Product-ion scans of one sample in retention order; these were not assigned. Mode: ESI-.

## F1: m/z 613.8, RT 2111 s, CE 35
566.9 100
595.9 96
523.8 84
605.0 76
568.1 58
539.8 41
529.7 39
590.5 37
575.7 36
511.7 27
595.0 21
584.5 17
571.9 16
569.2 14
554.8 12
545.1 10

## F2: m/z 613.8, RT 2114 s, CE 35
596.3 100
604.8 90
570.8 89
565.8 82
597.1 75
590.9 65
567.7 65
581.4 62
603.7 54
497.3 37
486.0 25
575.3 20
595.2 17
531.9 13
557.0 11
242.2 9

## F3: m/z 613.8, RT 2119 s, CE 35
568.0 100

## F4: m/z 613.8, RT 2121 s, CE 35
596.2 100
591.0 97
567.0 60
569.6 53
594.8 34
570.5 26
604.4 24
606.6 23
560.0 22
578.7 20
329.1 18
518.3 17
605.1 15
549.0 12
567.8 12
467.0 10
369.4 8
429.1 6

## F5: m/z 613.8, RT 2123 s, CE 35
567.9 100
473.5 58
595.6 33
513.0 26
590.8 24
527.6 22
577.0 22
587.2 20
495.8 20
551.2 16
596.5 15
592.8 13
538.8 13
569.8 12
583.3 12
604.3 10
548.2 10
552.6 9
517.9 9
550.3 4

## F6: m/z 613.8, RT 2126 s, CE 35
570.9 100
560.3 83
590.6 52
520.9 33
498.9 33
566.7 29
551.6 25
599.8 22
567.9 21
550.2 20
433.9 17
595.1 16
613.7 16
594.3 15
542.4 14
569.8 11
329.3 8
595.8 7

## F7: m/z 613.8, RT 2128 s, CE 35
567.1 100
595.8 62
581.5 60
584.7 46
596.8 45
514.0 42
478.0 29
487.0 16
549.5 12
507.3 12
579.1 11
429.4 9
613.5 9

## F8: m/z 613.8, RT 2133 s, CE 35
567.9 100
594.7 95
593.2 71
604.8 60
591.3 59
424.8 45
595.5 41
569.6 40
503.1 38
566.4 34
575.5 24
597.0 24
586.4 17
270.3 13
584.0 10

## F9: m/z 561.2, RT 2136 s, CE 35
543.8 100
552.5 90
542.7 76
460.7 73
514.6 65
515.4 55
533.8 35
513.7 28
451.0 25
519.9 23
436.0 21
523.7 19
238.1 17
493.1 13
311.1 11
518.1 9
449.2 8
529.9 8
473.5 6
516.1 4

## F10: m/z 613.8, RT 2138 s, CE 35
545.8 100
595.0 99
570.7 43

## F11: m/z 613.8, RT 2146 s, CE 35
568.0 100
595.5 72
560.1 42
578.7 40
596.6 33
526.0 31
590.8 31
475.2 30
523.5 23
583.7 19
567.3 17
581.9 16
443.4 14
569.4 12
552.7 11
538.8 10
593.0 9
544.3 9
557.0 7

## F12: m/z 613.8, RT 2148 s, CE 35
596.0 100
567.2 90
568.2 56
508.2 52
577.9 35
581.9 34
557.7 30
604.1 27
517.2 19
532.3 11
590.8 6
546.0 5
594.9 5

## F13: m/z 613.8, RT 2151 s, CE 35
546.4 100
604.6 94
595.3 66
554.2 60
410.2 48
568.0 48
570.1 46
596.0 43
567.1 35
594.2 29
472.1 23
613.6 17
541.8 15
467.0 11

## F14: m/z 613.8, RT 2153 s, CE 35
577.5 100
567.4 76
555.9 62
528.5 60
569.3 51
596.6 49
481.9 47
541.1 32
552.7 27
591.9 23
383.5 23
464.2 21
568.0 19
523.1 15
581.5 12

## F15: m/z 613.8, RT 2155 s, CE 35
591.0 100
535.7 96
596.7 93
605.2 79
543.9 59
568.0 57
542.4 49
257.1 37
578.0 37
524.0 34
575.8 33
280.4 28
613.9 25
465.8 17
369.3 17
592.1 16

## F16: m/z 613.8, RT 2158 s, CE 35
567.7 100
579.9 99
596.9 45
595.3 44
591.2 39
596.3 23
586.0 21
604.1 17
389.9 16
547.8 15
523.1 14
568.5 12
546.2 12
570.2 11
525.9 11
432.0 11
590.3 10
552.9 10
528.8 9
371.0 7
550.3 7
577.1 7
539.0 6

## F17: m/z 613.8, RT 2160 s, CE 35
595.8 100
567.9 90
539.8 58
569.7 52
542.9 44
523.5 36
594.8 36
443.3 26
577.7 25
412.1 24
525.4 22
604.5 21
545.9 19
551.7 18
468.0 18
552.4 13
591.0 12
596.5 12
521.0 11
505.0 10
537.8 9
424.8 7
551.0 6
476.1 6
613.8 4

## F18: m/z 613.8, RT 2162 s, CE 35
568.0 100
581.7 52
596.1 48
570.8 43
326.2 39
531.5 28
590.8 25
577.9 23
595.1 22
567.0 22
468.8 20
486.2 19
525.4 17
536.9 16
569.9 10
470.2 8
596.8 8
604.9 8

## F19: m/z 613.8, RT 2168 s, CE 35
595.3 100
586.8 54
604.8 39
591.0 29
546.0 27
585.6 25
480.1 18
578.1 18
524.0 15
555.0 15
591.7 8
322.0 7
388.5 6
425.4 6
567.5 5
568.9 5
583.2 5
581.7 5
337.9 4

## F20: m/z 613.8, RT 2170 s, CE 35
566.9 100
517.9 92
595.4 75
568.0 65
575.9 64
605.6 41
591.0 32
598.9 29
613.4 28
593.3 21
385.7 20
525.3 19
444.2 15
590.2 11

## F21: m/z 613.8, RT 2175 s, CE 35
569.8 100
568.0 54
604.5 35
590.9 31
495.2 22
596.9 18
595.8 18
520.9 16
566.7 8
552.0 8
559.9 6

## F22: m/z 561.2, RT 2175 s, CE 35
543.1 100
515.1 83
517.9 69
552.1 63
530.1 39
339.0 33
270.9 32
496.8 28
516.1 28
560.8 26
508.3 26
487.5 26
543.9 25
425.0 19
447.5 14
477.1 13
472.8 11
499.9 10
383.1 9
518.5 8
525.2 7

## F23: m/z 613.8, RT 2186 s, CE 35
581.3 100
567.8 40
604.0 39
595.7 29
539.8 23
570.8 23
606.5 22
582.1 22
556.4 22
523.7 20
591.3 20
491.5 18
583.8 18
520.9 17
517.1 16
550.0 11
594.9 8
542.3 6

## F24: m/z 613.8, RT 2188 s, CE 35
567.5 100
581.5 82
443.2 74
595.5 65
520.8 50
570.0 48
577.9 29
568.4 28
596.7 26
408.4 17
592.9 8
582.6 7

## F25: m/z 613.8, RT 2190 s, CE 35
595.1 100
567.9 59
591.2 55
572.4 38
546.1 23
383.6 16
517.4 15
613.8 15
549.9 12
596.9 11
577.9 10
537.9 8
593.7 5

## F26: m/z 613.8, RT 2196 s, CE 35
604.5 100
562.7 82
613.9 80
387.5 57
595.8 37
497.0 34
568.0 21
583.9 21
567.0 20
554.9 19
524.3 15
513.7 14
582.4 12
590.3 12

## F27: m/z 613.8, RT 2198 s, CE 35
596.0 100
375.2 46
524.8 44
595.4 40
463.3 38
518.1 35
600.6 28
572.7 27
527.9 25
590.1 24
568.0 23
582.4 22
598.6 21
577.7 17
561.3 15
593.7 8
570.5 8
499.0 7
569.8 5
305.3 5

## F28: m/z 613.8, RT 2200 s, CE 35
592.8 100
590.2 95
604.4 65
596.0 48
567.8 33
597.9 31
570.4 28
549.2 25
606.0 21
566.9 21
469.4 20
594.8 18
551.3 12
585.8 11
455.9 10
507.1 10
545.7 8
539.7 7
538.8 6

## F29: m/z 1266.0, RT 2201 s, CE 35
1106.0 100
1005.9 5
1233.2 5

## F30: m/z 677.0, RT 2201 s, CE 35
654.3 100
645.4 71
630.8 68
635.1 53
603.3 49
627.2 28
467.1 21
676.7 19
662.1 17
608.6 15
604.9 11
659.1 10
667.3 8
534.6 8

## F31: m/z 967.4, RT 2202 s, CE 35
911.8 100
920.7 55
937.3 46
949.7 40
848.5 30
851.1 26

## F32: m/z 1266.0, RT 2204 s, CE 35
1106.2 100
1006.0 48

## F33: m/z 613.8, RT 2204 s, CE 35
567.2 100
525.2 95
596.0 87
596.9 54
591.4 52
588.8 50
592.5 49
595.2 39
589.9 28
578.1 25
570.1 23
557.0 21
568.8 21
549.9 13

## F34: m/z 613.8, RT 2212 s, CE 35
595.8 100
581.3 95
568.7 88
554.8 72
567.9 71
352.3 46
273.1 30
590.8 28
566.9 21
586.7 16
551.8 15
587.9 14
391.6 14
468.9 13
524.2 11
500.0 10

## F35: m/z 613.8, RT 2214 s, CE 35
595.7 100
567.5 77
499.7 61
298.0 33
604.0 27
598.7 24
380.9 24
555.0 19
367.4 18
584.5 17
566.8 16
549.0 15
357.8 13
303.8 11
438.3 11

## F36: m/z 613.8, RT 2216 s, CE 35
596.0 100
567.9 86
595.2 78
549.2 56
529.6 41
554.9 36
578.0 30
486.1 28
586.1 27
501.1 27
496.5 22
565.7 21
596.9 19
497.3 16
571.0 16
279.2 11
541.4 11
531.2 10
524.9 10

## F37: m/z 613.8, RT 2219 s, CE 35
595.6 100
522.1 76
567.0 74
555.3 58
542.2 41
591.4 40
509.8 39
529.9 36
539.8 33
550.8 27
298.0 24
473.7 23
569.7 21
596.2 17
436.0 10
483.1 10

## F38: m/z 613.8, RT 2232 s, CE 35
595.1 100
570.9 44
566.9 39
605.4 37
576.8 33
592.2 33
577.8 32
567.7 30
565.8 25
541.5 22
596.1 22
591.0 22
582.4 15
583.9 13
534.1 13
556.8 10
589.7 9
585.9 9
453.0 8
549.9 6
530.9 6
546.0 6

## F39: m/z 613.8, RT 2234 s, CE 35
567.1 100
590.6 98
595.7 37
604.4 28
571.9 16
557.0 9
454.5 8
547.0 7
525.1 5

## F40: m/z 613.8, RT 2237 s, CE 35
590.5 100
454.6 49
587.5 34
550.1 18
552.1 17
365.2 14
516.3 14
568.0 13
568.7 11
595.9 11
516.9 10
483.5 9
526.9 6
558.2 6
523.0 5

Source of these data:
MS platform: LTQ-FT (Thermo Fisher Scientific)
Run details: blank or medium control
Project: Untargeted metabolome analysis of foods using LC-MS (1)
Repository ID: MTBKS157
